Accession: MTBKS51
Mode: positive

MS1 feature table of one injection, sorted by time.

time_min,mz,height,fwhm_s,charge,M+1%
15.94,657.583,7.6e1,5,-,-
15.94,486.389,6.0e1,4,-,-
15.94,407.337,5.8e1,5,-,-
15.94,672.509,5.5e1,4,-,-
15.94,414.397,4.8e1,8,-,-
15.95,624.616,1.6e2,7,-,-
15.95,491.423,1.2e2,16,-,-
15.95,425.373,7.7e1,18,-,-
15.95,673.625,5.9e1,4,-,-
15.95,584.615,4.1e1,6,-,-
15.95,432.346,3.9e1,6,-,-
15.96,581.568,1.4e2,18,-,-
15.96,450.396,1.3e2,26,-,-
15.96,688.644,9.3e1,7,-,-
15.96,690.658,9.0e1,3,-,-
15.96,627.528,8.9e1,5,-,-
15.96,363.274,7.6e1,3,-,-
15.96,500.507,7.0e1,4,-,-
15.96,313.233,5.0e1,4,-,-
15.96,141.960,5.0e1,10,-,-
15.96,687.636,4.9e1,4,-,-
15.96,574.372,4.3e1,5,-,-
15.96,384.346,4.1e1,4,-,-
15.97,513.509,1.1e2,32,-,-
15.97,613.518,1.1e2,12,-,-
15.97,503.420,1.0e2,5,-,-
15.97,649.622,9.6e1,18,-,-
15.97,746.551,6.9e1,7,-,-
15.97,336.283,4.6e1,10,-,-
15.97,469.354,4.5e1,4,-,-
15.97,751.520,4.5e1,3,-,-
15.97,677.649,7.6e1,7,-,-
15.97,651.644,7.5e1,6,-,-
15.97,666.662,7.2e1,7,1,51
15.97,429.316,5.8e1,9,-,-
15.97,472.376,5.5e1,11,-,-
15.97,920.694,4.8e1,8,-,-
15.98,484.483,1.3e2,5,-,-
15.98,545.472,1.1e2,7,-,-
15.98,712.621,7.8e1,11,-,-
